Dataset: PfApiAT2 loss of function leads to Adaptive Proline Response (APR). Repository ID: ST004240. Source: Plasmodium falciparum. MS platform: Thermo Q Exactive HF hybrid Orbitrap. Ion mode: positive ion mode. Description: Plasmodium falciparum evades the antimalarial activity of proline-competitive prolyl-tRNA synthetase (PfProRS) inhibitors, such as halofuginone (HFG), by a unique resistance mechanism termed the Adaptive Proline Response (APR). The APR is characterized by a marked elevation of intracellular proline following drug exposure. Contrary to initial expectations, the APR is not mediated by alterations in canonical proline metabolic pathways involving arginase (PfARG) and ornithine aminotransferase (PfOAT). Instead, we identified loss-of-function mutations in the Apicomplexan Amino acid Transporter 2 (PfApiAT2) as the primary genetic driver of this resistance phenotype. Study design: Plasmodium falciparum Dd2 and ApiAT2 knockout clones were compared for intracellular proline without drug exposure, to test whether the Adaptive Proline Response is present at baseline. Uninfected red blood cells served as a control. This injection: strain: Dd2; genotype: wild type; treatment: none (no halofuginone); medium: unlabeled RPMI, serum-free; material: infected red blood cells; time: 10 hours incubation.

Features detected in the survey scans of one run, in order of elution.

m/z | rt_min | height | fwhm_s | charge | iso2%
190.050 | 1.69 | 3.0e5 | 5 | - | -
545.350 | 1.70 | 5.5e5 | 5 | 1 | -
372.318 | 1.70 | 3.4e5 | 5 | - | -
431.234 | 1.71 | 1.3e6 | 4 | 1 | -
167.034 | 1.71 | 7.4e5 | 5 | 1 | -
280.162 | 1.71 | 3.6e5 | 6 | - | -
263.046 | 1.71 | 3.1e5 | 3 | - | -
560.385 | 1.71 | 1.1e6 | 4 | 1 | 12
518.339 | 1.71 | 6.9e5 | 4 | 1 | -
429.372 | 1.72 | 2.8e6 | 4 | 1 | 7
329.159 | 1.72 | 3.5e5 | 4 | - | -
509.279 | 1.73 | 2.8e6 | 3 | 1 | 5
172.115 | 1.73 | 1.3e6 | 6 | 1 | 5
403.232 | 1.73 | 1.0e6 | 4 | 1 | -
413.265 | 1.74 | 8.0e5 | 4 | 1 | -
431.351 | 1.74 | 5.6e5 | 3 | 1 | -
548.322 | 1.74 | 5.2e5 | 5 | 1 | -
377.228 | 1.74 | 3.9e5 | 5 | - | -
420.331 | 1.74 | 3.6e5 | 4 | - | -
546.437 | 1.74 | 6.3e5 | 6 | - | -
556.456 | 1.74 | 6.3e5 | 7 | 1 | -
150.026 | 1.74 | 6.3e5 | 6 | - | -
361.221 | 1.74 | 6.3e5 | 3 | 1 | -
279.159 | 1.75 | 1.7e6 | 6 | - | -
205.086 | 1.75 | 5.9e5 | 3 | - | -
251.046 | 1.75 | 5.1e5 | 3 | - | -
436.341 | 1.75 | 5.1e5 | 3 | 1 | -
475.297 | 1.75 | 3.5e5 | 3 | 1 | -
544.421 | 1.75 | 1.1e6 | 6 | - | -
436.326 | 1.76 | 8.9e5 | 2 | 1 | -
484.254 | 1.76 | 5.7e5 | 3 | - | -
343.153 | 1.77 | 7.7e5 | 3 | 1 | -
165.127 | 1.78 | 3.3e5 | 10 | - | -
269.247 | 1.78 | 2.9e5 | 3 | - | -
493.388 | 1.78 | 2.0e6 | 4 | 1 | -
495.404 | 1.78 | 1.1e6 | 4 | 1 | -
227.127 | 1.78 | 6.7e5 | 12 | - | -
149.059 | 1.78 | 5.8e5 | 3 | - | -
299.257 | 1.78 | 3.8e5 | 7 | 1 | -
507.365 | 1.79 | 2.4e6 | 3 | 1 | -
488.394 | 1.79 | 1.7e6 | 6 | 1 | -
463.378 | 1.79 | 1.6e6 | 9 | 1 | -
516.426 | 1.79 | 1.6e6 | 6 | 1 | -
533.381 | 1.79 | 1.4e6 | 3 | 1 | -
518.405 | 1.79 | 1.3e6 | 5 | 1 | -
514.410 | 1.79 | 1.1e6 | 6 | 1 | -
535.397 | 1.79 | 9.8e5 | 3 | 1 | -
526.410 | 1.79 | 8.6e5 | 6 | 1 | -
245.138 | 1.79 | 8.6e5 | 6 | - | -
215.127 | 1.79 | 7.1e5 | 5 | - | -
523.360 | 1.79 | 6.8e5 | 5 | 1 | -
453.357 | 1.79 | 6.2e5 | 5 | 1 | -
539.392 | 1.79 | 6.0e5 | 2 | 1 | -
500.394 | 1.79 | 5.7e5 | 6 | 1 | -
549.376 | 1.79 | 4.9e5 | 6 | - | -
542.441 | 1.79 | 4.6e5 | 6 | 1 | -
479.372 | 1.79 | 4.5e5 | 6 | 1 | -
358.200 | 1.79 | 4.5e5 | 3 | - | -
545.424 | 1.79 | 4.3e5 | 6 | - | -
483.367 | 1.79 | 4.1e5 | 5 | - | -
491.373 | 1.79 | 4.0e5 | 4 | 1 | -
560.452 | 1.79 | 3.8e5 | 2 | 1 | -
565.407 | 1.79 | 3.7e5 | 2 | - | -
551.392 | 1.79 | 3.1e5 | 6 | 1 | -
484.398 | 1.79 | 3.1e5 | 2 | - | -
460.363 | 1.79 | 3.0e5 | 7 | - | -
259.205 | 1.79 | 3.0e5 | 3 | - | -
490.374 | 1.79 | 3.5e5 | 3 | - | -
475.381 | 1.79 | 3.4e5 | 6 | - | -
519.365 | 1.79 | 3.2e5 | 4 | 1 | -
544.456 | 1.79 | 3.1e5 | 4 | 1 | -
576.465 | 1.79 | 8.4e5 | 3 | 1 | -
493.350 | 1.79 | 5.5e5 | 3 | 1 | -
189.127 | 1.79 | 3.0e5 | 6 | - | -
431.094 | 1.80 | 1.2e6 | 2 | 1 | -
365.320 | 1.80 | 3.1e5 | 4 | - | -
385.346 | 1.80 | 2.7e6 | 4 | 1 | -
605.550 | 1.80 | 7.0e5 | 3 | 1 | -
626.570 | 1.80 | 5.1e5 | 3 | 1 | -
327.289 | 1.80 | 4.6e5 | 4 | - | -
576.504 | 1.80 | 3.2e5 | 3 | - | -
133.065 | 1.81 | 1.2e6 | 5 | 1 | -
375.216 | 1.81 | 1.1e6 | 5 | 1 | -
474.378 | 1.81 | 1.1e6 | 5 | - | -
319.153 | 1.81 | 1.0e6 | 4 | 1 | -
481.388 | 1.81 | 7.4e5 | 5 | 1 | -
439.341 | 1.81 | 6.1e5 | 5 | 1 | 22
135.117 | 1.81 | 3.7e5 | 3 | - | -
397.382 | 1.81 | 3.7e5 | 2 | - | -
517.371 | 1.81 | 3.6e5 | 2 | - | -
483.405 | 1.81 | 3.6e5 | 3 | - | -
479.334 | 1.81 | 3.5e5 | 5 | - | -
512.415 | 1.81 | 3.0e5 | 3 | - | -
577.518 | 1.81 | 2.3e6 | 4 | 1 | -
250.987 | 1.81 | 2.3e6 | 4 | - | -
640.586 | 1.81 | 2.1e6 | 4 | 1 | 10
603.534 | 1.81 | 1.7e6 | 4 | 1 | -
367.335 | 1.81 | 1.3e6 | 4 | 1 | 32
223.988 | 1.81 | 1.1e6 | 5 | - | -
584.524 | 1.81 | 9.6e5 | 4 | 1 | -
